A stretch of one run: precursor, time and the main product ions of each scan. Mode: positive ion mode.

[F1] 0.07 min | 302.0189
302.019:14.1
217.027:4.6
132.946:6.8
130.966:6.4
117.959:4.6
116.951:12.7
112.100:100.0
111.091:4.7
108.958:5.4
99.948:7.1
90.948:16.7
72.937:6.4
71.930:5.4
70.065:23.8

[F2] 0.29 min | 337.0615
337.061:100.0
279.056:16.5
247.066:6.5
233.051:6.2
221.087:6.0
217.056:7.0
204.024:29.1
203.076:15.9
178.009:6.0
175.045:9.5
164.029:4.7
146.019:5.9
138.052:6.8
132.003:17.7

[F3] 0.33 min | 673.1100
673.114:2.2
381.026:35.1
338.065:5.0
337.062:100.0
316.084:2.3
315.079:67.6
279.055:2.8
247.066:2.2
204.025:10.3
203.077:2.9
199.990:6.8
132.003:2.9

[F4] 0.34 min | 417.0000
381.073:4.1
381.026:100.0
359.043:6.0
323.019:4.3
300.941:4.6
255.032:13.1
199.991:25.9
184.971:3.4
80.948:7.9

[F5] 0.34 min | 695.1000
695.098:6.9
554.589:7.0
403.006:23.1
359.045:80.5
337.063:100.0
315.079:11.0
269.048:23.2
257.075:7.7
236.792:6.0
204.024:14.6
203.076:6.2
199.992:8.5
138.052:6.4

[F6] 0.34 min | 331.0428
331.047:54.4
305.065:35.3
287.055:100.0
269.044:37.8
261.076:14.5
243.065:75.0
225.055:67.2
217.086:10.3
201.055:9.5
199.075:24.0
164.023:12.3
142.018:9.8
125.107:10.5
56.965:43.1

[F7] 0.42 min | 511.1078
349.053:5.4
331.044:100.0
305.066:23.5
287.055:45.6
269.044:12.6
261.075:3.5
250.154:3.0
243.065:19.3
225.055:12.0
199.076:2.9

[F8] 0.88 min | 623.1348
578.921:8.0
376.310:7.4
331.043:100.0
305.066:12.2
287.053:40.8
243.065:7.5
225.055:13.7
71.012:6.6

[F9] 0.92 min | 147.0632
147.063:6.1
119.068:17.1
118.065:100.0
91.054:6.9

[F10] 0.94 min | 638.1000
293.098:63.7
160.060:100.0
132.066:34.3
56.950:6.2

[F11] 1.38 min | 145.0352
122.019:100.0
118.065:24.4
102.970:2.3
102.055:2.3
97.008:9.6
84.960:15.1

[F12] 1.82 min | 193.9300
188.925:5.2
174.012:4.4
135.044:100.0
107.049:3.9
58.066:28.3

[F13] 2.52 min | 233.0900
191.081:12.0
175.059:2.9
174.055:77.2
147.063:4.6
146.060:100.0
120.044:5.6
84.960:5.0
60.045:5.0

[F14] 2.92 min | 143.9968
134.013:2.1
122.019:80.8
121.966:5.5
120.981:13.6
120.024:54.2
104.009:2.0
102.970:24.0
102.948:4.8
102.013:4.2
97.008:22.4
84.960:100.0
78.997:3.8
56.965:2.7

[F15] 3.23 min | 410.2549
410.255:100.0
353.009:6.7
351.781:7.2
351.336:7.0
246.184:46.9
162.825:8.8
69.034:6.0

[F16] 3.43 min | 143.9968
122.019:88.8
121.966:8.2
120.981:9.9
120.965:2.4
120.024:55.9
102.970:24.0
102.013:2.3
97.008:26.1
88.023:8.6
84.960:100.0
79.018:14.7
78.997:2.3
60.958:2.9
56.965:2.9

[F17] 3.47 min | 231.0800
231.077:45.4
210.923:7.7
207.946:15.9
185.071:62.3
174.055:50.5
168.911:7.0
148.154:6.2
146.060:100.0
84.960:7.9
57.055:4.9

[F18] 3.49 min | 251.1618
251.161:100.0
229.074:4.1
194.988:4.0
190.116:3.0
63.959:2.8

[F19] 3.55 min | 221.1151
221.115:100.0
156.970:31.1
145.902:6.4
90.977:6.1
61.070:6.2

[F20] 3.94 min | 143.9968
122.019:100.0
121.966:14.6
120.981:9.4
120.024:51.9
102.970:21.9
97.008:24.6
88.023:5.9
84.960:89.2
79.018:8.7
78.997:2.9
60.958:5.5
56.965:4.8

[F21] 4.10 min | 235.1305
235.130:100.0
213.880:6.3
211.940:31.4
193.930:33.6
160.939:6.5
160.059:5.5
102.055:10.3

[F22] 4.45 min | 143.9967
134.012:2.4
122.019:100.0
121.966:24.6
120.981:9.6
120.024:41.8
103.956:2.5
102.970:19.1
97.008:21.3
88.023:11.6
84.960:69.5
79.018:12.9
78.997:5.0
70.013:2.4
60.958:2.6

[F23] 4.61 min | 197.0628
154.991:3.3
149.985:3.4
132.976:5.8
131.974:61.6
115.964:6.0
114.965:7.3
113.964:100.0
90.948:8.8
72.937:28.2

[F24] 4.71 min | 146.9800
142.025:3.0
130.029:3.0
128.951:4.4
124.015:32.5
123.964:100.0
122.019:5.3
121.966:3.0
119.085:4.6
105.954:4.8
105.070:3.6
97.008:2.1
64.928:15.8

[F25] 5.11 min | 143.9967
122.019:70.7
121.966:100.0
120.981:6.9
120.965:12.4
120.023:22.9
103.955:7.7
102.970:14.8
97.008:11.5
88.023:9.6
84.960:56.8
79.018:10.7
62.929:16.9
60.958:2.4
56.965:2.4

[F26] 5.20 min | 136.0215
136.022:100.0
121.089:3.3
111.968:2.2
108.080:1.3
107.085:3.1
91.054:1.7
79.054:1.7
76.933:1.6
70.942:2.6
67.055:1.6

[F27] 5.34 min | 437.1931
437.194:100.0
430.403:4.4
367.134:3.5
187.034:3.9
70.053:3.1

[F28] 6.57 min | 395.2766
395.277:100.0
261.065:6.2
186.078:6.9
121.852:6.2
121.158:5.6
95.021:5.9
85.926:5.7
51.008:4.6

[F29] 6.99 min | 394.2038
372.189:11.5
371.189:100.0
353.177:47.9
351.161:8.7
317.817:8.2
308.730:7.7
96.120:7.2
71.012:7.3
68.004:7.3

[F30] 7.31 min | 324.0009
324.001:36.5
282.999:11.2
264.988:100.0
251.982:8.1
239.009:14.7
238.000:8.9
212.969:14.3
198.954:27.1
196.998:9.0
196.937:7.7
181.952:25.3
112.929:8.6
107.057:12.3
83.085:8.0

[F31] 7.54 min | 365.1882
342.172:4.5
337.166:7.8
324.161:4.9
320.160:7.6
319.156:86.3
302.149:7.7
301.145:100.0
299.130:23.7
297.114:6.5
283.134:12.0
281.119:28.1
279.104:16.2
90.948:4.1
72.937:5.6

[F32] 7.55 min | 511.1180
465.087:30.9
457.298:5.3
447.076:100.0
429.065:18.4
391.088:22.3
283.887:5.0
281.119:5.9
163.899:4.8
124.960:4.5
95.087:4.3

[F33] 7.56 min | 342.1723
319.156:22.2
302.019:79.8
301.144:21.8
229.997:7.3
174.008:7.8
132.945:10.9
116.951:7.2
113.964:8.4
112.099:100.0
90.947:8.4
72.938:24.5
71.930:11.6
70.065:20.2
55.935:9.2

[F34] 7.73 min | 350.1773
328.164:6.0
327.161:100.0
325.145:6.5
309.150:78.7
307.135:54.8
305.119:5.8
186.976:5.3
156.911:4.2
72.937:7.6
61.931:4.8

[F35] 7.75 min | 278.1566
278.157:100.0
244.858:10.2
90.976:6.0
55.949:4.2
53.969:3.8
50.031:4.2

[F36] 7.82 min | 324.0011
324.000:22.5
282.999:7.3
281.990:5.7
264.987:100.0
239.009:18.4
237.999:7.6
212.969:18.6
198.954:27.4
196.998:17.6
195.967:5.3
181.952:9.0
158.960:5.8
112.930:6.9
105.042:4.7

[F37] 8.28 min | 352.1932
347.188:43.1
330.179:3.9
329.177:100.0
327.161:29.7
325.146:10.5
311.165:19.1
309.151:40.0
307.134:32.9
305.120:2.6
118.101:3.0
108.959:2.7
90.948:3.9
72.937:11.6
70.958:3.4

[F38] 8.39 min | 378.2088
355.194:94.2
338.185:6.4
337.182:100.0
335.165:53.8
333.152:11.0
308.899:6.0
218.868:9.0
166.170:5.0
161.073:5.5
56.943:5.1

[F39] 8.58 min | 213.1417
213.142:13.2
172.956:5.8
167.951:4.5
149.940:100.0
148.944:3.0
145.043:5.9
131.930:38.3
90.903:8.4
88.076:4.5

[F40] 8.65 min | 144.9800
144.982:3.5
121.966:100.0
103.955:10.3
62.929:20.6

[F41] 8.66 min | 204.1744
204.175:63.1
187.148:3.8
154.990:9.0
131.974:50.0
113.964:100.0
112.967:2.5
90.947:2.9
72.937:8.0

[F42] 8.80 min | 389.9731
389.973:34.6
345.983:50.6
321.983:38.8
301.994:61.7
291.973:100.0
279.004:53.2
273.961:36.7
253.025:20.6
251.993:11.0
222.951:16.9
204.941:10.2
149.898:10.4
146.019:40.8
132.003:72.3

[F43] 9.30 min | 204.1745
204.175:29.8
188.143:2.8
187.147:4.2
154.990:8.9
131.974:54.3
113.964:100.0
102.018:2.3
83.955:2.4
72.937:8.1

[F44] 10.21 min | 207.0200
184.001:17.5
170.796:2.9
165.991:5.1
156.991:3.0
133.975:38.5
115.964:100.0

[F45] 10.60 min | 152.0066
138.980:5.8
133.974:9.1
115.964:27.0
111.020:20.5
100.014:9.3
98.007:9.4
97.010:95.5
89.109:4.6
89.002:7.2
88.004:100.0
78.999:9.1
54.949:3.6

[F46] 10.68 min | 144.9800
121.966:100.0
120.964:2.7
103.955:11.5
62.930:13.7

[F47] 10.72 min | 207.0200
186.910:2.6
184.001:11.1
165.991:4.8
133.975:36.3
115.964:100.0
106.946:2.3
70.009:2.1

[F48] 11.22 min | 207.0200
184.002:13.4
133.975:34.6
129.056:2.3
116.972:4.1
115.964:100.0

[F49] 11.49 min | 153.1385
153.138:100.0
145.170:6.6
117.960:7.7
109.040:5.2
100.014:13.1
98.007:27.3
97.010:6.5
89.002:34.0
59.005:4.7
57.909:4.8
52.909:4.7

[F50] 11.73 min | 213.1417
213.142:100.0
197.111:3.6
195.130:18.8
179.100:5.4
149.941:42.5
145.042:26.2
131.930:20.2
129.047:27.5

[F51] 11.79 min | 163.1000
163.097:40.5
140.991:11.2
139.977:5.9
133.953:2.9
131.974:52.1
125.961:2.7
121.966:10.9
113.964:100.0
108.958:3.8
107.950:2.4
90.948:15.4
72.937:36.5
71.930:4.5
55.935:3.1

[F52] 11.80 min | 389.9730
389.974:48.7
345.983:49.5
321.983:39.7
304.980:15.0
301.993:57.7
291.973:100.0
279.003:42.7
273.962:37.5
253.024:15.9
204.941:18.4
149.899:19.7
146.019:47.9
132.003:79.5
90.977:28.1

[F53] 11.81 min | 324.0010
324.000:26.0
282.996:10.3
281.991:6.1
264.988:100.0
239.008:18.4
238.001:13.6
212.969:14.8
200.970:5.4
198.954:22.1
196.999:13.9
181.951:10.6
158.959:12.7
107.058:10.6
105.043:6.2

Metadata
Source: Rattus norvegicus
Mass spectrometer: Q Exactive
Preparation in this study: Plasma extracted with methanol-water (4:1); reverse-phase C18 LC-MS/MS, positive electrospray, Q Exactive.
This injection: light cycle: circadian disruption; material: blood plasma; time: day 60; extract: methanol-water (4:1); treatment: prebiotic diet; latitude and longitude as deposited: 40.10 N, 102.50 W; method: C18 reverse phase, positive mode, Q Exactive; strain: Sprague-Dawley
Study: ONR Primary - Rat - plasma
